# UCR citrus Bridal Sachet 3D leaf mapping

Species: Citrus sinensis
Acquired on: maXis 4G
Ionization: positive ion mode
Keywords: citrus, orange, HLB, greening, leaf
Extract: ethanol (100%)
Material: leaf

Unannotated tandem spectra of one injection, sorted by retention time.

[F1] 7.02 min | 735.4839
735.4891: 100; 732.5452: 6; 731.5350: 3; 701.2563: 2; 687.2557: 2; 661.4505: 3; 644.2863: 2; 633.4794: 2; 576.1830: 2; 573.2769: 3; 533.3450: 2; 521.2080: 4; 512.8854: 2; 460.7164: 2; 457.3133: 2; 449.8472: 3; 440.0634: 2; 433.8010: 2; 404.1905: 3; 331.1836: 2; 304.0297: 2; 295.9808: 2; 290.2021: 2; 282.1701: 2; 277.2227: 2; 270.1113: 2; 262.1674: 2; 259.1549: 3; 231.1572: 2; 177.1123: 2; 175.1418: 3; 174.0389: 2; 172.1115: 2; 147.1125: 2; 133.0882: 3; 125.0932: 2

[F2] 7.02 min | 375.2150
375.2130: 100; 373.2292: 5; 373.1517: 11; 360.0894: 12; 356.2246: 3; 343.0778: 6; 299.1726: 6; 297.0740: 5; 290.1736: 7; 290.1467: 6; 285.0152: 9; 280.1491: 7; 280.0729: 3; 277.2072: 5; 255.1468: 6; 250.9779: 10; 240.1660: 3; 214.0239: 4; 207.0938: 7; 183.0277: 7; 121.0108: 10

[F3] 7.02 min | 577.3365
577.3372: 100; 561.3815: 6; 559.3826: 16; 559.2958: 5; 558.3391: 4; 542.3503: 4; 534.2077: 4; 522.1666: 5; 449.6737: 4; 449.2419: 5; 447.7291: 5; 447.2646: 5; 436.9353: 4; 415.1726: 5; 391.2389: 5; 362.1800: 4; 326.1046: 5; 321.2348: 4; 301.1713: 3; 294.9779: 4; 277.2082: 5; 277.0953: 4; 269.1630: 4; 266.0759: 4; 261.1323: 3; 261.0587: 4; 258.9113: 4; 241.1425: 4; 238.1600: 4; 233.1947: 6; 177.1151: 7; 147.0844: 4; 145.0984: 4; 139.0586: 4; 133.0845: 5; 89.0542: 5

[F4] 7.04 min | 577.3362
577.3369: 100; 560.3972: 5; 559.3572: 6; 519.2558: 5; 505.7761: 7; 472.3452: 7; 471.7872: 5; 463.2154: 7; 461.2951: 9; 430.7484: 9; 427.7208: 7; 426.9444: 6; 413.1222: 7; 404.2194: 8; 382.9815: 5; 374.1415: 5; 353.1991: 14; 306.1395: 6; 305.9485: 7; 303.1569: 7; 297.1693: 14; 285.1723: 7; 277.2151: 7; 258.0820: 5; 233.1927: 15; 223.1004: 5; 197.1295: 5; 196.1266: 6; 189.1134: 8; 177.1173: 10; 161.0891: 7; 135.0760: 7; 129.0638: 7; 121.0599: 13; 103.0712: 6; 89.0560: 12

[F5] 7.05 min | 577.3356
577.3356: 100; 574.3419: 6; 568.8481: 5; 561.3842: 5; 559.3914: 33; 545.2036: 6; 543.3643: 5; 542.3564: 5; 524.3220: 5; 505.8698: 5; 504.3404: 7; 447.2595: 5; 419.0238: 6; 378.2259: 5; 365.1292: 5; 353.2030: 10; 351.2697: 5; 321.2663: 5; 316.1978: 5; 313.2000: 7; 298.1896: 6; 297.1659: 7; 268.2593: 5; 233.1900: 6; 228.9757: 5; 221.1336: 6; 216.9305: 5; 211.1276: 5; 209.1173: 5; 203.1185: 5; 187.0819: 7; 180.1436: 5; 177.1066: 8; 133.0972: 9; 133.0824: 11; 89.0544: 11

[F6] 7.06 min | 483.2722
481.7571: 5; 481.2598: 16; 476.4072: 4; 469.3446: 5; 468.3636: 4; 445.2859: 4; 443.1716: 6; 434.1914: 3; 423.2155: 4; 421.0829: 4; 383.2159: 4; 351.1394: 4; 346.1967: 4; 345.1094: 5; 342.1673: 4; 331.0545: 4; 313.2737: 7; 312.2534: 11; 311.2592: 100; 295.0831: 4; 292.9955: 4; 285.0730: 6; 277.1582: 3; 259.0032: 3; 248.0520: 3; 229.0422: 5; 207.0509: 5; 173.0246: 5; 165.0088: 3; 161.1318: 4; 159.1328: 5; 143.0801: 4; 135.0736: 3; 133.0843: 4; 111.0750: 4; 97.0975: 7

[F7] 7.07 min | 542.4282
542.4326: 100; 533.8308: 10; 533.3340: 11; 526.4006: 8; 525.4019: 37; 498.7672: 12; 487.7865: 9; 481.1823: 12; 454.6696: 8; 437.1152: 8; 413.2943: 9; 389.1321: 8; 368.0325: 9; 352.2781: 8; 351.2632: 8; 351.1433: 11; 322.0444: 9; 307.1845: 14; 293.2184: 8; 292.2177: 8; 289.1911: 11; 280.0942: 14; 275.1683: 17; 272.1091: 9; 251.1891: 8; 246.9538: 10; 239.2427: 9; 211.9953: 8; 211.0561: 8; 200.9423: 13; 175.1294: 13; 167.0994: 9; 159.1358: 12; 117.0897: 40; 101.0940: 12; 81.0690: 9

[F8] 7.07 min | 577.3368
577.3359: 100; 575.3682: 9; 575.3252: 17; 574.3585: 13; 559.3860: 13; 558.6249: 11; 557.3572: 8; 475.5269: 10; 459.3238: 10; 395.1248: 9; 387.7676: 9; 381.0107: 9; 353.2604: 15; 351.2544: 9; 350.2088: 10; 331.3030: 9; 323.1492: 8; 315.1440: 7; 313.2723: 13; 299.1151: 9; 298.1776: 11; 297.1659: 15; 277.2190: 25; 273.1816: 8; 271.1237: 7; 235.1321: 9; 233.1898: 10; 221.2010: 8; 210.1094: 9; 201.0073: 7; 188.0660: 9; 150.0640: 10; 134.0847: 7; 133.0823: 32; 122.0655: 7; 89.0552: 7

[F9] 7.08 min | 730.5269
730.5348: 100; 728.3348: 13; 727.3597: 18; 713.4975: 14; 713.2237: 24; 641.8385: 13; 639.0438: 14; 601.6297: 14; 595.5900: 18; 595.2442: 20; 571.3572: 13; 517.2332: 15; 485.1216: 16; 475.3188: 13; 466.1640: 17; 460.1567: 12; 417.9972: 13; 381.1458: 16; 374.9897: 20; 289.1957: 14; 281.1730: 18; 281.1106: 14; 275.1990: 12; 234.1786: 14; 233.1645: 13; 211.0032: 20; 207.1432: 18; 191.1300: 14; 173.1193: 13; 173.0390: 12; 148.1131: 15; 117.0924: 23; 117.0669: 19; 115.0726: 18; 87.0656: 13; 79.0549: 12

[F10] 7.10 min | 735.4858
735.4827: 100; 715.4819: 4; 693.3382: 4; 653.3949: 5; 595.2421: 9; 575.3752: 6; 569.1420: 5; 555.3780: 8; 537.0674: 4; 527.3893: 4; 491.1694: 5; 487.1715: 4; 482.6731: 5; 480.8681: 5; 475.3189: 5; 415.1993: 5; 414.2728: 5; 377.2282: 7; 365.2504: 5; 291.2120: 8; 281.1732: 9; 277.2144: 6; 275.2018: 10; 269.1095: 4; 257.1928: 5; 177.1280: 5; 173.1309: 4; 173.0610: 4; 171.1194: 5; 147.1182: 7; 135.1164: 4; 129.0507: 4; 122.1024: 5; 109.0979: 5; 105.0645: 9; 81.0263: 4

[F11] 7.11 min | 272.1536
272.1515: 100; 254.1846: 9; 253.1795: 12; 253.1560: 6; 243.0598: 9; 239.0680: 5; 236.1716: 20; 235.1681: 10; 231.0650: 6; 209.1413: 9; 208.1382: 36; 207.1367: 64; 190.1317: 8; 189.1227: 21; 171.1128: 12; 171.0867: 8; 162.1377: 7; 161.0973: 10; 157.0206: 7; 153.0910: 7; 147.1141: 32; 145.0957: 14; 130.0706: 5; 129.0685: 8; 128.0695: 6; 125.0559: 6; 123.0813: 7; 119.0823: 8; 117.0718: 5; 97.0948: 10; 93.0659: 16; 91.0509: 6; 83.0801: 9; 83.0450: 8; 81.0652: 12; 79.0471: 14

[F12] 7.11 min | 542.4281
542.4236: 100; 539.2775: 19; 529.3068: 19; 526.4089: 51; 525.4028: 45; 499.3400: 17; 498.4922: 20; 461.2039: 19; 459.3166: 19; 456.8110: 24; 439.0474: 17; 413.2090: 16; 405.1133: 19; 404.1929: 17; 396.7017: 17; 389.1195: 18; 387.2551: 17; 335.0156: 17; 334.9885: 19; 323.1898: 15; 303.2293: 17; 291.2003: 16; 261.1243: 15; 234.1575: 17; 233.1738: 40; 229.1369: 21; 194.1299: 16; 176.1314: 29; 175.1346: 46; 175.1172: 26; 165.0564: 32; 159.1297: 17; 137.1299: 16; 117.0882: 35; 101.0893: 16; 92.0490: 16

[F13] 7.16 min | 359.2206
359.2209: 100; 357.2021: 2; 347.0040: 1; 346.6514: 2; 339.2205: 1; 334.6898: 2; 327.1423: 1; 323.1824: 1; 321.1150: 2; 317.6758: 2; 306.1826: 2; 301.2205: 2; 292.9570: 2; 277.1690: 1; 273.2087: 3; 272.1543: 1; 267.1053: 3; 221.0328: 2; 218.9418: 1; 213.0016: 3; 199.1167: 1; 182.0382: 1; 174.1173: 2; 169.1009: 1; 163.0746: 1; 147.0367: 1; 137.0591: 2; 136.0569: 2; 135.1177: 2

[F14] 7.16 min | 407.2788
407.2777: 100; 405.2595: 11; 404.0823: 2; 395.1767: 2; 389.2930: 5; 349.2310: 2; 345.9691: 3; 335.9569: 3; 333.9489: 3; 331.9340: 2; 326.1681: 5; 308.1212: 4; 299.1671: 4; 280.1351: 3; 273.0758: 3; 262.1771: 4; 230.1507: 2; 223.1238: 2; 146.1019: 2; 141.0889: 4; 127.1126: 4

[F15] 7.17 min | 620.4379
620.4427: 100; 618.4363: 18; 618.3674: 21; 617.3707: 62; 603.4171: 9; 593.2339: 7; 555.3436: 8; 491.2819: 8; 487.3240: 8; 461.2898: 13; 438.1122: 8; 433.1628: 10; 410.2122: 7; 393.2268: 9; 389.2336: 20; 372.1357: 8; 348.0364: 7; 334.1476: 8; 321.2457: 16; 305.0874: 11; 282.1783: 7; 281.2165: 8; 279.1622: 14; 277.2170: 12; 269.2189: 10; 259.2094: 17; 241.0645: 10; 233.1965: 10; 208.1287: 9; 201.1284: 10; 177.1110: 13; 159.0748: 8; 135.1122: 7; 135.0786: 8; 117.0863: 8; 81.0656: 8

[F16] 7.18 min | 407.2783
407.2773: 100; 405.2599: 19; 392.6848: 3; 391.2166: 3; 359.2155: 1; 358.7108: 2; 347.0672: 2; 339.1235: 1; 337.1963: 2; 309.1384: 2; 308.1708: 3; 303.1790: 2; 302.9462: 1; 293.1595: 1; 293.1334: 2; 281.8355: 2; 267.9226: 2; 258.1553: 2; 238.8920: 2; 233.1077: 1; 209.0642: 2; 162.8221: 1

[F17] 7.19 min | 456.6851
456.6852: 100; 448.6752: 16; 448.1684: 7; 445.2839: 7; 434.1719: 7; 433.6629: 8; 425.6543: 8; 419.6582: 7; 419.1724: 19; 417.2100: 8; 416.1713: 16; 404.1568: 7; 403.1890: 9; 401.1828: 7; 375.2065: 8; 291.1124: 7; 282.1128: 14; 259.0986: 8; 252.1002: 7; 246.0048: 7; 243.0411: 11; 231.0474: 8; 216.0700: 7; 197.0465: 7; 181.0420: 10; 169.1140: 7; 157.0418: 6; 149.1027: 7; 142.0289: 12; 130.0451: 44; 120.0718: 7; 84.0396: 28

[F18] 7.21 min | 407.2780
407.2764: 100; 405.2624: 15; 391.0324: 2; 384.1275: 1; 372.2224: 2; 359.1612: 2; 358.1895: 2; 358.0489: 1; 357.7944: 2; 355.9721: 2; 349.1243: 2; 340.1699: 1; 309.1618: 2; 263.0058: 2; 257.0796: 3; 250.1664: 2; 210.1263: 3; 208.0791: 2; 201.0815: 2; 177.0372: 2; 166.0881: 3; 117.0789: 2; 107.0818: 2

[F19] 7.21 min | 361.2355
361.2359: 100; 359.2202: 14

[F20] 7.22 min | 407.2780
407.2766: 100; 405.2617: 35; 377.9210: 4; 347.1765: 4; 345.1957: 2; 313.1232: 5; 293.1772: 3; 279.0202: 5; 275.1578: 4; 265.0323: 3; 259.3234: 2; 243.2091: 2; 203.1544: 5; 155.0811: 3; 117.0944: 7; 113.1295: 4; 87.0411: 6

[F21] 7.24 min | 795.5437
795.5425: 100; 793.5793: 3; 793.4726: 2; 792.6122: 4; 792.5226: 3; 792.4155: 2; 791.6323: 2; 791.5906: 3; 791.4088: 3; 779.5286: 2; 753.3492: 2; 649.1266: 2; 637.0408: 2; 629.1674: 2; 554.2719: 2; 543.1984: 2; 524.4034: 2; 524.2615: 2; 499.0284: 2; 482.2354: 2; 437.1362: 2; 409.2721: 2; 409.2068: 3; 408.2786: 5; 407.2788: 13; 407.2112: 2; 361.2398: 3; 277.0942: 2; 234.1911: 2; 233.1782: 3; 163.1512: 2; 139.0774: 2; 135.1134: 2; 133.0859: 2; 119.0815: 2; 89.0545: 2

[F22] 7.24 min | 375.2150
375.2168: 100; 373.2448: 5; 373.2108: 6; 359.1717: 7; 359.0638: 5; 354.2066: 7; 353.2012: 4; 342.0761: 9; 340.0977: 6; 335.2395: 6; 335.2019: 9; 334.1856: 7; 333.1536: 5; 329.2054: 5; 329.1761: 11; 329.1021: 5; 328.2030: 4; 324.0556: 7; 320.3364: 8; 316.0865: 4; 315.6649: 8; 311.8664: 6; 299.1631: 7; 298.2486: 5; 297.2397: 20; 289.1099: 5; 268.9845: 5; 264.9231: 5; 249.1021: 9; 200.1315: 4; 194.1184: 5; 183.0304: 10; 179.1025: 8; 133.0985: 4; 131.0462: 13; 93.0222: 6

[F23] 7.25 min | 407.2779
407.2793: 100; 405.3092: 2; 405.2659: 21; 400.0828: 1; 381.0204: 1; 380.8319: 1; 379.0614: 1; 372.1035: 1; 369.1540: 1; 366.6829: 1; 366.1912: 1; 365.1727: 1; 361.2352: 1; 345.2830: 1; 343.1950: 1; 338.9813: 1; 337.6558: 1; 332.1959: 1; 326.9722: 1; 325.2881: 1; 313.1367: 1; 308.1037: 1; 294.1902: 1; 276.2145: 1; 274.2224: 1; 242.0997: 1; 221.1382: 2; 203.1074: 1; 199.0216: 1; 193.0469: 1; 152.1102: 2; 147.0414: 1; 145.0276: 1; 133.1057: 1; 121.0625: 2; 115.0727: 2

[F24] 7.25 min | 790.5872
790.5933: 44; 787.9026: 4; 774.6135: 5; 761.5093: 3; 705.3419: 3; 697.3819: 3; 522.1898: 4; 499.1765: 3; 408.3464: 3; 408.3182: 5; 408.2765: 23; 408.1872: 8; 407.2823: 100; 407.1837: 19; 403.1344: 3; 391.1794: 4; 375.2097: 3; 363.1136: 3; 349.2581: 6; 341.3123: 4; 291.2188: 5; 281.1960: 4; 247.2048: 3; 244.1080: 3; 234.1908: 3; 233.1847: 5; 227.0493: 3; 203.1176: 4; 197.1280: 3; 175.1302: 13; 174.7875: 4; 135.0989: 4; 117.0872: 8; 115.0722: 5; 95.0571: 3; 95.0456: 3

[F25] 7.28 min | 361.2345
361.2387: 100; 359.2044: 13; 354.2204: 5; 328.1121: 3; 305.1253: 3; 297.1361: 3; 295.0495: 3; 283.1515: 7; 280.2339: 3; 278.1356: 2; 243.0408: 6; 241.1538: 5; 231.1467: 4; 229.0840: 3; 221.1385: 3; 195.0744: 5; 151.0362: 5; 151.0108: 5; 115.0510: 5

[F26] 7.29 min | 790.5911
790.5909: 49; 776.5987: 6; 775.5840: 8; 774.5646: 10; 774.3672: 8; 773.5597: 6; 719.3217: 6; 656.0835: 6; 588.4055: 7; 558.4068: 6; 485.0623: 9; 476.8348: 6; 454.1296: 7; 408.2783: 40; 407.2770: 100; 386.9679: 6; 349.4137: 9; 349.0521: 7; 323.0750: 5; 321.2493: 6; 317.1798: 6; 293.2126: 5; 291.2081: 5; 284.9554: 8; 281.1764: 6; 239.1893: 11; 235.0581: 6; 233.1790: 18; 198.0523: 6; 185.0373: 5; 175.1246: 7; 133.0833: 6; 121.0990: 6; 117.0887: 19; 115.0707: 7; 106.0686: 9

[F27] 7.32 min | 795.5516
795.5457: 100; 793.5961: 3; 793.4406: 3; 792.5801: 10; 792.4105: 4; 791.5967: 13; 791.4100: 4; 789.4310: 4; 779.5095: 12; 760.4938: 4; 687.9275: 3; 663.3586: 4; 659.8607: 3; 621.3792: 5; 537.2244: 3; 487.0987: 3; 484.3148: 3; 482.1976: 5; 480.1263: 4; 466.3394: 3; 447.2220: 4; 440.1010: 4; 409.3018: 4; 409.0419: 3; 408.2888: 6; 407.2834: 17; 396.1608: 3; 324.0919: 3; 276.9987: 3; 211.0364: 4; 209.0810: 4; 167.0923: 4; 133.0966: 3; 133.0847: 3; 117.0969: 6; 117.0826: 4

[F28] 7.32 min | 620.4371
620.4446: 100; 618.3514: 19; 617.3779: 37; 614.2450: 10; 604.4017: 26; 603.4140: 26; 598.1149: 9; 489.1786: 11; 477.2636: 10; 473.8300: 17; 461.0293: 9; 444.9180: 13; 438.1413: 14; 433.9857: 14; 405.1676: 15; 333.2450: 11; 330.8878: 10; 319.2173: 13; 316.2195: 9; 310.1506: 11; 309.1614: 12; 296.1301: 15; 281.2047: 12; 277.2451: 11; 277.2049: 19; 276.2134: 9; 260.9779: 12; 233.1922: 20; 182.9813: 12; 177.1268: 20; 166.0954: 10; 165.0531: 10; 133.0829: 22; 121.0603: 17; 105.0660: 12; 89.0568: 36

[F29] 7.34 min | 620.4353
620.4442: 100; 618.4740: 10; 618.3731: 10; 618.3251: 13; 618.2725: 5; 617.3648: 17; 604.4274: 8; 603.4210: 30; 599.3186: 5; 577.0049: 7; 560.4316: 6; 543.2421: 5; 533.0887: 6; 475.3015: 6; 322.2391: 5; 321.2489: 6; 281.1834: 6; 279.1685: 5; 277.2036: 6; 269.1727: 5; 263.0469: 5; 259.2091: 6; 255.1566: 7; 211.1052: 6; 177.1119: 5; 165.0841: 8; 147.0822: 6; 138.0056: 6; 133.0818: 15; 121.0615: 5; 104.0460: 6; 101.0449: 5; 99.0788: 5; 99.0403: 5; 89.0555: 10; 87.0386: 6

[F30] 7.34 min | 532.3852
532.3913: 100; 530.2485: 12; 529.3553: 10; 517.3510: 10; 516.3713: 14; 515.3604: 43; 489.2805: 9; 468.2854: 8; 448.0431: 11; 437.2268: 12; 403.2079: 10; 338.9842: 12; 330.0928: 10; 315.1754: 11; 314.9969: 12; 303.0775: 13; 300.1750: 9; 278.2247: 9; 277.2230: 34; 257.1103: 9; 240.1766: 13; 234.1883: 14; 233.1977: 16; 202.1313: 9; 197.0788: 11; 177.1116: 26; 167.1030: 12; 165.0906: 23; 161.0060: 10; 149.0970: 15; 145.0456: 10; 135.0668: 9; 133.0859: 21; 121.0996: 8; 121.0626: 14; 89.0550: 24

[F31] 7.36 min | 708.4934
708.4939: 100; 705.4850: 5; 691.4796: 20; 634.9849: 6; 624.1353: 5; 615.1889: 5; 561.4119: 5; 555.6627: 5; 546.0982: 5; 540.8007: 6; 527.3636: 6; 498.3592: 6; 495.1316: 5; 488.3463: 5; 463.2503: 6; 454.3953: 5; 439.0676: 5; 424.1580: 6; 407.2380: 5; 403.1677: 5; 391.2213: 7; 374.2039: 5; 275.1893: 5; 267.1560: 6; 267.0891: 5; 265.1656: 5; 243.1514: 7; 234.1931: 5; 233.1830: 5; 177.1131: 9; 177.0907: 6; 165.0875: 9; 150.0646: 5; 149.0961: 5; 131.0752: 6; 89.0548: 5

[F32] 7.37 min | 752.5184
752.5206: 100; 750.5015: 17; 750.4461: 13; 749.4258: 10; 735.5004: 24; 725.8826: 9; 709.6223: 11; 692.3392: 9; 685.1569: 8; 669.4065: 12; 661.3016: 8; 660.2186: 16; 639.8491: 9; 634.7308: 13; 573.4413: 8; 572.3611: 8; 465.0204: 8; 449.2979: 26; 449.1744: 10; 441.2768: 8; 431.2637: 8; 365.1544: 8; 355.2636: 8; 351.1610: 11; 311.1467: 8; 285.0939: 9; 259.1914: 10; 253.1345: 21; 243.1585: 10; 233.1868: 28; 229.1331: 8; 213.9524: 9; 167.1007: 9; 133.0843: 10; 133.0671: 10; 89.0526: 8

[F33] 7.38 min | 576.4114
576.4144: 100; 560.8563: 15; 560.3847: 25; 559.3873: 74; 544.3401: 11; 537.0648: 9; 534.2926: 11; 514.3167: 9; 489.5336: 14; 471.0616: 9; 447.2636: 11; 422.4989: 8; 407.6736: 11; 398.0522: 12; 311.0179: 8; 283.1527: 8; 277.2136: 11; 273.1593: 8; 267.1589: 16; 259.2089: 11; 237.0322: 9; 234.1938: 8; 233.1967: 14; 229.1288: 9; 211.1308: 10; 185.0894: 8; 181.1135: 8; 177.1086: 11; 165.0878: 20; 133.0847: 8; 132.0755: 9; 131.0716: 9; 121.0605: 20; 119.0802: 11; 109.0271: 9; 89.0539: 29

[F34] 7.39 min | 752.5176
752.5209: 100; 750.4187: 14; 738.1211: 8; 735.4846: 10; 666.1031: 7; 665.2991: 8; 589.1462: 7; 545.1562: 7; 539.1168: 9; 537.9124: 7; 523.0845: 9; 485.3111: 7; 455.9543: 7; 430.1991: 8; 429.1784: 11; 415.2557: 8; 327.2004: 7; 281.1706: 7; 267.0916: 10; 259.2047: 10; 237.0968: 14; 233.1941: 7; 233.1719: 9; 227.1277: 11; 194.1248: 7; 187.0293: 8; 180.1079: 9; 177.0934: 9; 174.8828: 9; 174.1054: 10; 147.0750: 15; 145.0615: 7; 133.0877: 11; 131.0650: 10; 118.9684: 10; 115.0704: 7

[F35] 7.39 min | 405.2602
405.2629: 100; 403.1403: 5; 394.6829: 7; 390.2964: 9; 386.1248: 14; 381.1741: 8; 374.0905: 6; 373.1083: 8; 358.9786: 8; 352.9761: 4; 350.2120: 9; 349.1830: 6; 346.2168: 6; 341.0367: 9; 333.1670: 7; 322.2508: 6; 295.1801: 10; 293.0730: 7; 261.1788: 7; 261.1286: 12; 257.0345: 8; 256.8652: 10; 253.0982: 11; 250.1268: 10; 220.0585: 10; 184.9759: 9; 181.0650: 14; 177.0559: 11; 173.0186: 7; 167.0579: 8; 119.0132: 8

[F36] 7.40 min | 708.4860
708.4957: 100; 706.4674: 10; 693.1904: 8; 692.4557: 14; 691.4573: 28; 655.7167: 12; 623.3840: 9; 587.0021: 10; 580.0205: 10; 548.3544: 11; 525.3576: 12; 462.3096: 10; 453.0054: 10; 443.1418: 11; 398.9056: 9; 349.2286: 10; 349.1703: 14; 323.2436: 14; 287.1417: 20; 278.2267: 10; 277.2186: 16; 275.0843: 11; 271.1223: 10; 269.1759: 16; 233.2131: 11; 233.1888: 19; 215.0913: 10; 212.1035: 9; 177.1101: 16; 177.0121: 8; 165.0945: 22; 117.0596: 13; 115.0696: 8; 93.0657: 14; 89.0580: 20; 87.0371: 8

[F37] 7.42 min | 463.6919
463.6912: 62; 461.2427: 24; 460.2281: 44; 459.2252: 25; 458.2214: 24; 454.6815: 14; 433.6798: 21; 433.1695: 20; 426.1696: 61; 415.1801: 17; 403.1784: 15; 383.6652: 12; 383.1555: 22; 381.6527: 15; 335.2518: 31; 296.1273: 21; 282.0957: 14; 261.1088: 15; 259.1062: 13; 243.0432: 31; 237.0099: 12; 231.0552: 13; 201.1616: 16; 197.1512: 13; 178.0323: 15; 168.1103: 15; 155.0810: 18; 142.0515: 17; 130.0480: 100; 84.0428: 37; 76.0339: 14

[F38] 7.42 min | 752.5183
752.5211: 100; 750.4128: 14; 749.3281: 10; 661.3319: 9; 658.4940: 13; 512.0040: 17; 454.1979: 11; 434.1205: 9; 421.2550: 14; 403.2217: 9; 391.0504: 9; 369.0219: 15; 357.2051: 17; 336.2038: 10; 331.1737: 10; 297.0441: 10; 291.1222: 10; 277.2166: 22; 268.1647: 10; 251.1634: 9; 239.1437: 12; 233.1895: 17; 232.0927: 14; 221.1472: 9; 219.1248: 17; 207.0970: 9; 191.0513: 9; 177.1063: 19; 163.1086: 10; 153.1563: 11; 149.0939: 12; 147.0860: 10; 133.0808: 19; 121.0654: 21; 101.0931: 10; 97.0570: 9

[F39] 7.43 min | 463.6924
463.6966: 100; 461.2867: 14; 459.2245: 10; 459.1902: 8; 458.0366: 10; 456.6807: 10; 455.6710: 12; 447.6821: 19; 434.2274: 9; 432.7209: 8; 432.6791: 10; 432.1718: 9; 431.7560: 10; 427.1847: 22; 426.6761: 17; 426.1787: 41; 417.6588: 8; 402.6710: 9; 396.6743: 7; 383.1659: 8; 369.1675: 9; 335.2588: 36; 323.0768: 9; 313.2919: 10; 296.1181: 9; 289.1117: 10; 266.1224: 9; 253.1028: 7; 243.1463: 10; 231.1229: 10; 177.0295: 11; 130.0468: 67; 121.0571: 10; 91.0419: 9; 84.0398: 40; 83.0727: 8

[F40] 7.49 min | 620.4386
620.4403: 100; 618.7731: 2; 618.4249: 3; 617.4648: 2; 617.3624: 3; 605.4219: 7; 604.4188: 20; 603.4134: 25; 559.3945: 2; 509.6678: 2; 499.2935: 2; 323.1465: 4; 321.2473: 3; 298.1674: 2; 291.1682: 2; 283.2022: 4; 277.2136: 19; 274.1335: 3; 271.1666: 4; 265.1650: 2; 254.1420: 2; 253.1417: 4; 233.1908: 14; 221.1396: 4; 220.1261: 2; 210.1207: 4; 209.1227: 4; 177.1209: 3; 175.0884: 2; 165.0877: 6; 133.0835: 19; 121.0589: 6; 93.0692: 2; 90.0584: 5; 89.0546: 12; 87.0402: 6
